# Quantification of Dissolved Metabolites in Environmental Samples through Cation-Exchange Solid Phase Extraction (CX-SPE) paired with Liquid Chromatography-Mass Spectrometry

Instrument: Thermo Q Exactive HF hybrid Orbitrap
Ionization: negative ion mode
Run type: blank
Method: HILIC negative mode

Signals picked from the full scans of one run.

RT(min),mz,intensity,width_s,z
7.08,114.935,2.7e5,14,-
7.32,114.935,2.7e5,20,-
7.38,109.040,8.7e5,32,-
7.46,170.996,5.0e5,182,-
7.47,172.957,1.7e6,71,-
7.47,208.934,3.6e5,100,-
7.47,232.925,2.6e5,44,-
7.49,154.947,8.1e5,71,-
7.50,61.001,3.0e5,10,-
7.61,96.976,8.0e5,38,-
7.70,168.050,9.4e5,612,-
7.70,332.860,5.6e5,6,1
7.70,330.862,5.5e5,6,-
7.72,61.017,3.0e5,6,-
7.74,109.040,1.1e6,6,-
7.75,107.035,2.4e6,6,1
7.75,132.056,1.8e6,5,-
7.75,121.051,9.1e5,4,-
7.75,118.040,8.4e5,4,-
7.75,171.067,8.4e5,5,-
7.75,120.056,8.1e5,6,-
7.75,130.040,7.6e5,5,-
7.75,133.051,7.3e5,4,-
7.75,157.051,6.9e5,5,-
7.75,131.035,6.7e5,6,-
7.75,159.067,5.2e5,5,-
7.75,147.067,5.1e5,5,-
7.75,173.083,4.8e5,4,-
7.75,186.078,4.2e5,5,-
7.75,122.035,4.2e5,6,-
7.75,175.062,3.8e5,5,-
7.75,90.009,3.5e5,5,-
7.75,198.078,3.4e5,4,-
7.75,146.072,3.4e5,5,-
7.75,222.765,3.3e5,16,-
7.75,144.056,3.3e5,5,-
7.75,172.062,2.9e5,6,-
7.75,162.067,2.8e5,6,-
7.75,200.094,2.8e5,5,-
7.75,119.024,2.4e5,5,-
7.77,61.001,3.6e5,7,-
7.78,216.898,5.8e5,12,-
7.78,305.680,2.5e5,16,-
7.80,61.996,3.7e5,680,-
7.81,301.684,4.4e5,16,-
7.83,218.896,1.0e6,12,-
7.83,160.842,5.7e5,10,-
7.83,290.007,5.2e5,11,1
7.83,184.822,4.4e5,12,-
7.84,80.916,8.9e7,10,-
7.84,78.918,7.6e7,10,-
7.84,140.918,4.2e6,12,1
7.84,62.996,3.8e6,1286,-
7.84,182.824,9.2e5,11,-
7.84,358.874,5.7e5,12,-
7.84,180.827,4.5e5,11,-
7.84,303.887,4.4e5,13,-
7.84,301.889,3.6e5,11,-
7.86,61.995,4.5e6,1286,-
7.86,145.051,7.8e5,4,-
7.86,65.013,7.2e5,7,-
7.86,92.024,6.6e5,6,-
7.86,356.876,6.5e5,12,-
7.86,131.035,5.8e5,4,-
7.86,303.682,5.0e5,16,-
7.86,68.013,4.4e5,7,-
7.86,66.009,3.0e5,7,-
7.86,65.997,2.7e5,6,-
7.88,61.001,4.5e5,68,-
7.89,220.894,5.3e5,12,-
7.92,61.987,1.3e6,7,-
7.92,252.884,1.3e6,21,-
7.94,254.882,1.3e6,20,-
7.96,330.862,6.2e5,6,1
7.96,214.080,2.7e5,20,-
7.97,166.054,2.0e7,631,-
8.05,61.987,2.1e6,7,-
8.18,139.006,4.7e5,50,-
8.29,78.966,2.5e5,342,-
8.30,256.086,2.8e5,144,-
8.32,61.001,2.5e5,5,-
8.35,61.987,2.3e6,36,-
8.35,167.057,1.1e6,612,-
8.35,118.040,3.7e5,8,-
8.35,110.035,3.1e5,16,-
8.35,147.067,2.7e5,7,-
8.35,65.997,2.7e5,10,-
8.35,122.035,2.6e5,11,-
8.46,61.017,2.7e5,9,-
8.60,170.996,5.3e5,45,-
8.69,106.040,9.7e6,10,1
8.69,107.035,4.6e6,4,1
8.69,132.056,3.1e6,4,1
8.69,61.987,2.5e6,7,-
8.69,109.040,2.5e6,7,1
8.69,80.916,2.1e6,4,-
8.69,121.051,2.1e6,4,1
8.69,78.918,1.9e6,4,-
8.69,145.051,1.8e6,4,1
8.69,82.040,1.5e6,4,-
8.69,91.029,1.4e6,7,-
8.69,171.066,1.3e6,4,1
8.69,131.035,1.2e6,4,1
8.69,148.051,1.2e6,4,-
8.69,120.056,1.1e6,4,-
8.69,157.051,1.1e6,4,-
8.69,66.009,1.0e6,4,-
8.69,133.051,1.0e6,4,-
8.69,134.035,9.8e5,4,-
8.69,118.040,9.7e5,4,-
8.69,159.067,9.7e5,4,-
8.69,136.051,9.3e5,4,-
8.69,130.040,8.8e5,4,-
8.69,163.062,8.7e5,4,-
8.69,173.083,8.3e5,4,-
8.69,122.035,7.8e5,4,-
8.69,175.062,7.6e5,4,-
8.69,147.067,7.2e5,4,-
8.69,65.013,7.1e5,10,-
8.69,92.024,6.8e5,10,-
8.69,186.078,6.3e5,4,-
8.69,150.067,6.3e5,4,-
8.69,68.013,6.3e5,10,-
8.69,81.045,6.2e5,7,-
8.69,105.045,6.1e5,10,-
8.69,135.067,5.8e5,4,-
8.69,179.057,5.5e5,4,-
8.69,90.009,5.5e5,4,-
8.69,200.094,5.4e5,5,-
8.69,198.078,5.3e5,4,-
8.69,189.078,4.9e5,4,-
8.69,162.067,4.9e5,4,-
8.69,202.073,4.8e5,5,-
8.69,144.056,4.8e5,4,-
8.69,95.024,4.7e5,4,-
8.69,146.072,4.6e5,4,-
8.69,172.062,4.4e5,4,-
8.69,124.051,4.4e5,4,-
8.69,225.089,4.2e5,4,-
8.69,110.035,4.2e5,10,-
8.69,108.019,3.9e5,4,-
8.69,134.071,3.9e5,4,-
8.69,160.062,3.8e5,6,-
8.69,201.078,3.7e5,4,-
8.69,177.078,3.7e5,4,-
8.69,138.066,3.6e5,7,-
8.69,187.062,3.6e5,4,-
8.69,161.046,3.6e5,4,-
8.69,185.083,3.6e5,4,-
8.69,108.056,3.5e5,4,-
8.69,184.062,3.5e5,4,-
8.69,216.089,3.4e5,4,-
8.69,149.046,3.1e5,4,-
8.69,97.040,3.1e5,6,-
8.69,160.051,3.0e5,5,-
8.69,183.067,2.9e5,4,-
8.69,119.024,2.9e5,4,-
8.69,121.040,2.7e5,4,-
8.69,173.046,2.7e5,4,-
8.69,174.067,2.7e5,5,-
8.69,94.040,2.6e5,5,-
8.69,190.073,2.6e5,4,-
8.69,228.089,2.5e5,6,-
8.69,174.078,2.5e5,5,-
8.69,111.019,2.5e5,4,-
8.78,246.057,6.6e5,11,1
8.78,196.065,2.5e5,13,-
8.80,208.934,1.5e6,9,-
8.80,286.912,7.5e5,8,-
8.80,210.932,5.8e5,8,-
8.80,288.909,3.7e5,13,-
8.85,61.987,2.0e6,7,-
8.85,80.916,6.9e5,4,-
8.85,78.918,6.3e5,4,-
8.85,66.009,4.2e5,4,-
8.85,173.083,2.6e5,4,-
8.85,135.067,2.6e5,4,-
8.93,206.047,4.8e5,618,-
8.94,107.035,2.9e6,4,1
8.94,61.987,2.3e6,39,-
8.94,132.056,1.8e6,4,1
8.94,91.029,1.1e6,16,-
8.94,121.051,1.1e6,4,1
8.94,145.051,9.7e5,5,-
8.94,120.056,7.8e5,5,-
8.94,80.916,7.7e5,4,-
8.94,105.045,6.7e5,15,-
8.94,130.040,6.7e5,4,-
8.94,131.035,6.6e5,5,-
8.94,118.040,6.4e5,4,1
8.94,157.051,6.1e5,4,-
8.94,134.035,6.1e5,4,1
8.94,78.918,6.0e5,4,-
8.94,92.024,6.0e5,15,-
8.94,133.051,6.0e5,4,-
8.94,148.051,5.9e5,5,1
8.94,163.062,5.8e5,5,-
8.94,136.051,5.8e5,5,-
8.94,66.009,5.2e5,4,-
8.94,122.035,4.8e5,4,-
